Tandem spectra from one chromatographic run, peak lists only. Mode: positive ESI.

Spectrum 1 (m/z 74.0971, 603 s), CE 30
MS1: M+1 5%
56.0503:98 57.0343:51 57.0455:10 58.0659:52 59.0737:46 70.0659:5 74.0972:999

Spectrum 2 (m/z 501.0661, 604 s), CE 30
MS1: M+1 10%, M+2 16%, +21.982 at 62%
126.0222:999 251.0367:173

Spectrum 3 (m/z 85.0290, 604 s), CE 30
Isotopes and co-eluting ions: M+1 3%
57.0342:120 68.0502:9 85.0290:999

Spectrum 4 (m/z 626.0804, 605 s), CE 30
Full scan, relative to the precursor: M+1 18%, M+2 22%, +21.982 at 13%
126.0223:999 251.0368:945

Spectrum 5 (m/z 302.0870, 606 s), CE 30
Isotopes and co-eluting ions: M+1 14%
126.0554:999

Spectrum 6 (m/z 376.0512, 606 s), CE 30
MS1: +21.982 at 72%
126.0223:999

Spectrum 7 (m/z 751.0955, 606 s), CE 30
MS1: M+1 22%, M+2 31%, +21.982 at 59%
126.0222:413 251.0368:999

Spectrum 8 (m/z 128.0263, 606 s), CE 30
108.0118:47 110.0076:999 110.9916:44 128.0259:253

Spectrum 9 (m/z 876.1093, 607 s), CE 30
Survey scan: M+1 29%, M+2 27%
126.0221:231 251.0367:999 376.0513:136

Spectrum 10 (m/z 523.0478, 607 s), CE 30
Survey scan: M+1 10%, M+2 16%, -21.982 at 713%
148.0040:999 273.0186:57

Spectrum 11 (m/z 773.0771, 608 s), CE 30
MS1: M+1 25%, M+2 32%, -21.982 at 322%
148.0040:581 273.0186:999 398.0334:303

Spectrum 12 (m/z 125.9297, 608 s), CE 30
108.0118:999 108.9957:52

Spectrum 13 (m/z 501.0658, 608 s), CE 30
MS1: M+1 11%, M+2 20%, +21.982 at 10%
126.0223:999 251.0368:171

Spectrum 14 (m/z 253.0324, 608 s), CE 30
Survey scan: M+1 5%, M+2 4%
108.0118:42 126.0223:999 128.0180:892 128.0260:120

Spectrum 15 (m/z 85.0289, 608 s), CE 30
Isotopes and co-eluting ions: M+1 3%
57.0342:130 85.0290:999

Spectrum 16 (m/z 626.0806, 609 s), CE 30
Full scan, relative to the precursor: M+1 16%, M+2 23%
126.0223:999 251.0368:893

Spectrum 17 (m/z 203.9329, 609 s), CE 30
60.0815:163 85.0291:999 144.1020:47 145.0497:226

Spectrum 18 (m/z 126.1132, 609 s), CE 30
108.0119:999 108.9958:49

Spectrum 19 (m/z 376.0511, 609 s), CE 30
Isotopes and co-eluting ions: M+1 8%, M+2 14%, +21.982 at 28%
126.0223:999

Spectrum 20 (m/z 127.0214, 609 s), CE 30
81.0453:41 109.0112:264 109.0150:999 127.0210:393

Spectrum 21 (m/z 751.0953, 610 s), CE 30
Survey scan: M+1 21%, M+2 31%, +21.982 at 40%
126.0222:401 251.0368:999

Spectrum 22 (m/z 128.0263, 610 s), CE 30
108.0118:47 110.0076:999 110.9917:48

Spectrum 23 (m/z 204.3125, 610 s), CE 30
60.0816:169 85.0291:999 144.1020:46 145.0497:231

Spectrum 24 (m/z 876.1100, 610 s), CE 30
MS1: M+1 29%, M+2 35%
126.0221:191 251.0368:999 376.0515:104

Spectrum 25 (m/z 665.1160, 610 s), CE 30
126.0222:470 128.0181:110 252.0536:94 270.0641:270 272.0590:50 288.0748:999 289.0779:64 290.0685:268 384.1427:45 439.2037:55 440.2067:239 441.2100:235 495.2650:94 496.2693:442 497.2344:41 497.2726:656 552.3328:53 553.3351:90

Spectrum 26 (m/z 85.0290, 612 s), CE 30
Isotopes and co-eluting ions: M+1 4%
57.0343:135 68.0503:8 85.0291:999

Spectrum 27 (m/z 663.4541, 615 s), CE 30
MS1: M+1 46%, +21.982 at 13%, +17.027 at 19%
383.1406:92 439.2034:453 495.2661:999 551.3286:117

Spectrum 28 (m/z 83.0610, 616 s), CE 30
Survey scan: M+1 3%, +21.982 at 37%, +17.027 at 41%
56.0502:47 83.0611:999

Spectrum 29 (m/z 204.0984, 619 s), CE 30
60.0816:184 84.0451:47 85.0291:999 144.1020:40 145.0497:212 187.0715:42

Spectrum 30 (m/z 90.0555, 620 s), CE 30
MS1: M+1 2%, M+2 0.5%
58.0659:147 70.0658:94 72.0815:999 73.0893:41 90.0555:639

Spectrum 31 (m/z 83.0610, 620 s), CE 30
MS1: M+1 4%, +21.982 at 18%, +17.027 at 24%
56.0502:20 83.0611:999

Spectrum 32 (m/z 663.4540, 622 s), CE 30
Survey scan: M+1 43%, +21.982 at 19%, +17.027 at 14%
383.1407:92 439.2035:449 495.2662:999 551.3287:125

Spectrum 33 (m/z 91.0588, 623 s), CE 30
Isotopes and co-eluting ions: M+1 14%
73.0403:210 73.0847:170 91.0588:999 91.0618:134

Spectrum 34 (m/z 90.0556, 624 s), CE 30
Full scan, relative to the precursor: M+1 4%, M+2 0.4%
52.8263:58 57.8187:50 59.3755:45 71.8956:51 78.8785:52 82.4588:63 85.3476:48 90.0555:999

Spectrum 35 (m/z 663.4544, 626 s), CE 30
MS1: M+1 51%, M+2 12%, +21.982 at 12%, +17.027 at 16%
383.1408:99 439.2035:445 495.2662:999 551.3287:129

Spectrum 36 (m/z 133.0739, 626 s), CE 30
88.0593:44 90.0556:577 91.0527:135 91.0589:999 115.0699:40 133.0741:146

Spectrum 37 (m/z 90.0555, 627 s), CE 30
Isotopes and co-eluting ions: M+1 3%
58.0659:113 72.0815:823 75.9729:71 79.8817:72 90.0556:999

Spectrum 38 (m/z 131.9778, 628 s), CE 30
90.0556:999

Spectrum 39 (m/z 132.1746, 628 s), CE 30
87.0559:40 90.0555:999

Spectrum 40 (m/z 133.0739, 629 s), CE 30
88.0592:47 90.0555:551 91.0527:132 91.0589:999 133.0741:162

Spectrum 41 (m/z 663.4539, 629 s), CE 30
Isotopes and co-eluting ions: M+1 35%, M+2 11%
383.1406:100 439.2033:480 495.2660:999 551.3285:123

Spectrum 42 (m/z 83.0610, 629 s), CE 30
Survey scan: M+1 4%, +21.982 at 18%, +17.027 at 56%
55.0298:6 56.0502:51 83.0610:999

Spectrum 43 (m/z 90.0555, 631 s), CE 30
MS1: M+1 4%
58.0659:218 70.0580:42 70.0658:59 72.0814:999 90.0555:524

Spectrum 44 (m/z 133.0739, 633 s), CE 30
88.0593:40 90.0555:555 91.0589:999 133.0742:135

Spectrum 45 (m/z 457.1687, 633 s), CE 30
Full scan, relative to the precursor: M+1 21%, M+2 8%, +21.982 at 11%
184.0905:999 185.0981:155 199.1138:54 310.1155:402 326.1104:336 339.0216:88

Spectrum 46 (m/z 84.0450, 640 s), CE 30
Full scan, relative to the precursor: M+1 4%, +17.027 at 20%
56.0502:465 84.0450:999

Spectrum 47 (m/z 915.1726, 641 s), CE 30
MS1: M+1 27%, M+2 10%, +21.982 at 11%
76.0222:259 130.0500:77 144.0114:56 162.0220:495 179.0485:999 204.0867:41 233.0591:329 245.0590:51 291.0644:54 308.0910:330

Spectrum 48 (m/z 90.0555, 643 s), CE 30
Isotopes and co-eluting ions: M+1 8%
58.0658:131 70.0658:80 72.0815:999 90.0556:183

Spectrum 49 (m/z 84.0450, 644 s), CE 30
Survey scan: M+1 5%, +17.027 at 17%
56.0503:487 84.0451:999

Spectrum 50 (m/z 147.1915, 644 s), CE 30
84.0450:999 130.0501:778

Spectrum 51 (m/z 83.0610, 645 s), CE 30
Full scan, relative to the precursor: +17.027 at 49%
54.0346:13 56.0503:270 66.0346:16 83.0611:999

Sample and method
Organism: Mus musculus
Instrument: Thermo Q Exactive HF-X Orbitrap
Sample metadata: material: Liver; treatment: fed (control); genotype: wild type; extract: acetonitrile/methanol/water 4/4/2; method: HILIC positive mode; chromatography: HILIC; Merck ZIC-HILIC (2.1x100 mm, 3.5 μm)
Project: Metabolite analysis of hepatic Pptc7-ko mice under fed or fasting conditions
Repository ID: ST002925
